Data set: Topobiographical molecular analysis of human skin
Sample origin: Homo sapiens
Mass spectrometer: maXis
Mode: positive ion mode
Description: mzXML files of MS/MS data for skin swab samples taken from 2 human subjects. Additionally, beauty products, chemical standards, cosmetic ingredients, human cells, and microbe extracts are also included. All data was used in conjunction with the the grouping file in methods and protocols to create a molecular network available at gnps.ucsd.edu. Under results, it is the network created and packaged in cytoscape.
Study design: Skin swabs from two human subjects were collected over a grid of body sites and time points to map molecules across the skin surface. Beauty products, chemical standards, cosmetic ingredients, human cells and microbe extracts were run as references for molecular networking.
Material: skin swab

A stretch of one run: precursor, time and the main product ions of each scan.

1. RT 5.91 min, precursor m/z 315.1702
105.0322 274
106.0359 91
125.0965 45
133.1012 48
149.0580 718
150.0609 143
175.0119 160
177.0896 196
240.0800 48
277.2197 62
279.2322 103
313.1552 141
313.2324 188
315.1680 999

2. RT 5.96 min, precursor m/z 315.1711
91.0519 36
105.0324 164
113.0976 25
124.1222 27
149.0591 436
150.0603 47
151.0611 26
175.0116 154
177.0878 139
213.0600 27
293.0708 25
313.1649 48
313.2193 28
315.1677 999

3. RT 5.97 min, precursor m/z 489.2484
111.0421 11
167.1059 17
178.0941 15
277.1732 12
293.1848 14
295.1829 13
315.1522 13
426.1515 13
444.1446 12
471.3441 13
473.2723 101
474.2754 49
487.1971 26
489.2444 999

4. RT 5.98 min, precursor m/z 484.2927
101.0576 102
105.0322 442
107.0821 91
111.0457 134
129.0536 111
177.0903 999
178.0921 142
201.1117 244
273.1683 599
274.1744 157
377.1888 130
449.2478 257
450.2563 153
467.2661 162

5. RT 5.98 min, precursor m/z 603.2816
153.0281 212
177.0877 52
261.1074 103
293.1865 378
294.1924 69
310.2129 48
313.1620 50
315.1688 275
365.1359 152
583.3704 48
587.3058 54
596.8922 56
601.3660 52
603.2766 999

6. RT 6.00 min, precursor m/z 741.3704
101.0590 80
123.1142 50
125.0919 76
193.1694 50
216.1033 60
273.1689 52
293.1217 52
309.1946 58
357.0661 52
449.2500 60
669.3214 60
737.3907 58
739.4935 123
741.3625 999

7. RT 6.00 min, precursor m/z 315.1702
105.0327 303
106.0345 47
149.0585 744
150.0620 61
173.0797 47
175.0119 136
177.0915 224
178.0920 91
261.2200 47
279.2273 43
311.1694 43
313.1639 93
313.2209 52
315.1685 999

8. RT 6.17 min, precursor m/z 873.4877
101.0585 112
111.0439 247
159.0732 85
177.0908 126
183.1005 112
201.1113 197
255.1585 203
273.1707 167
320.1326 123
396.7503 97
401.2094 91
801.4272 109
802.4302 88
873.4838 999

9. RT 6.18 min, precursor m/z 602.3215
101.0583 110
111.0418 195
112.0477 49
121.0639 75
129.0536 124
201.1107 999
202.1171 117
255.1568 50
261.1068 65
321.1004 53
365.1342 197
401.2146 131
530.2692 50
602.3234 929

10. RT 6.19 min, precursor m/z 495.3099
111.0429 57
155.0463 74
183.0970 62
201.1096 100
247.0753 90
265.0824 83
265.1228 91
273.1683 999
274.1700 130
337.1430 151
338.1405 70
477.2989 105
478.3040 145
493.2993 68

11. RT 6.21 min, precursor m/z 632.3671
111.0419 197
129.0532 203
177.0921 98
201.1074 116
215.1233 148
319.1943 165
335.1222 132
337.1030 285
338.1013 88
365.1293 168
615.3350 999
616.3398 347
617.3398 84
632.3617 688

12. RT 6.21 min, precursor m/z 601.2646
168.0788 60
175.0812 64
201.1077 124
209.1138 68
308.1573 60
365.1349 483
366.1383 73
377.1963 75
565.3397 111
583.3524 73
597.3132 68
598.3260 180
599.3301 103
601.2612 999

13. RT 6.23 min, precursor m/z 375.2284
107.0805 18
153.0863 21
177.0878 36
235.0697 230
237.1257 17
245.1247 18
261.2305 18
263.2386 27
275.0756 19
297.2374 49
298.2379 20
335.1252 29
337.0971 20
375.2263 999

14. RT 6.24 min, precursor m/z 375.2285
105.0352 17
129.0950 16
225.0767 17
235.0709 193
236.0757 24
245.1286 23
297.2400 20
335.1203 34
337.1045 16
350.0982 16
356.2256 17
373.2104 17
373.6995 17
375.2277 999

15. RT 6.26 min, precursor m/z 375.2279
159.0332 16
163.1488 19
171.1042 20
177.0898 42
195.1198 16
229.1303 16
235.0692 220
236.0694 30
245.1291 37
255.1863 18
342.2820 20
355.2838 27
373.2729 20
375.2258 999

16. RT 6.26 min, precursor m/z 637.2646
105.0339 105
149.0231 108
184.0750 82
307.1811 92
337.1025 154
337.2040 97
365.1374 79
366.1346 82
367.2407 92
378.1980 77
498.2917 82
634.3333 90
635.4282 159
637.2620 999

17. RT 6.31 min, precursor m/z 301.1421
105.0337 98
106.0376 42
125.1344 42
177.0905 262
177.9844 32
178.0917 50
179.0975 41
181.1628 32
217.0574 34
245.0850 34
279.1597 36
281.0516 41
299.0597 66
301.1391 999

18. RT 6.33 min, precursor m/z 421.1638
107.0864 44
123.0460 35
141.0236 35
141.1133 35
149.0219 84
177.0916 55
201.0913 38
239.1483 44
251.0491 40
321.1099 43
341.2634 198
342.2670 82
401.2155 59
421.1605 999

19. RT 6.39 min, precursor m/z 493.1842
107.0863 69
123.0449 66
149.0578 111
198.1139 66
221.1450 91
254.1996 69
275.1779 72
287.1350 66
298.1642 69
337.2323 91
482.8318 72
490.2405 97
491.2056 125
493.1815 999

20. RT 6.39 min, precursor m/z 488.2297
105.0327 135
149.0589 603
150.0596 152
177.0884 413
178.0912 120
349.1604 275
419.1708 85
437.1859 132
442.1909 105
453.3210 105
469.3430 94
485.3401 182
486.3391 105
488.2319 999

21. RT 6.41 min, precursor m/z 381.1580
105.0327 191
111.0079 44
111.0424 52
124.0448 49
165.0385 44
177.0899 95
203.0214 60
257.0664 166
275.0809 150
339.1554 47
379.1515 863
379.2062 81
379.2409 61
381.1558 999

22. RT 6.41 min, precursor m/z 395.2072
105.0337 215
177.0892 999
178.0928 175
179.0921 137
195.1245 134
201.1131 100
227.1394 91
233.1534 81
243.1612 97
273.1736 112
281.0568 94
377.1908 184
378.1942 125
393.1768 356

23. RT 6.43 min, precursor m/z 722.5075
111.0442 121
121.0650 127
177.0903 340
184.0718 125
201.1099 207
366.1392 133
367.2425 213
375.2238 316
379.1502 778
380.1565 211
401.2092 145
705.4797 189
706.4799 133
722.5021 999

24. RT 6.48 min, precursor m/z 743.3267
105.0324 76
177.0887 83
190.1176 60
355.2846 38
365.1462 42
401.2276 84
481.3567 59
529.2476 37
707.4079 37
729.5359 50
739.9794 41
740.3660 38
741.5413 42
743.3238 999

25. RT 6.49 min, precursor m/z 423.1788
105.0326 73
123.0408 85
131.1088 45
155.0670 46
177.0909 292
213.0836 53
239.1487 65
279.1599 46
301.1323 43
301.1956 47
407.3354 57
420.2812 104
421.2815 100
423.1764 999

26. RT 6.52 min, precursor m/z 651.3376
155.1002 18
232.1236 24
337.1034 129
338.1101 26
365.1483 18
369.1497 19
630.3552 25
631.3674 29
647.3860 30
647.4414 28
648.3902 17
648.9371 24
649.4435 68
651.3343 999

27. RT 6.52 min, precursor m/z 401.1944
105.0308 24
159.1211 22
180.0994 19
210.0702 22
215.0207 19
282.1207 20
287.1318 22
343.1914 22
345.1314 20
361.1667 21
366.2504 20
397.0480 19
399.3079 154
401.1925 999

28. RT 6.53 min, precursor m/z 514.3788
133.0845 185
177.0866 162
177.1093 139
221.1405 148
227.1246 210
228.1312 122
321.1057 162
505.8595 627
506.3644 525
508.3393 409
508.8391 139
512.3223 207
512.8246 136
514.3760 999

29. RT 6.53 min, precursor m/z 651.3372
133.0849 98
177.0887 23
177.1098 65
201.1618 24
333.1884 24
337.1041 263
338.1064 67
365.1337 36
630.3487 32
640.4201 43
640.9266 22
648.9298 152
649.4365 137
651.3334 999

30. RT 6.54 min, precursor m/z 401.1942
105.0301 38
106.0356 27
114.0916 25
121.0954 28
157.9771 34
163.0742 53
191.0699 26
202.1132 35
233.1566 26
391.2419 27
398.3059 37
399.2191 48
399.3069 445
401.1919 999
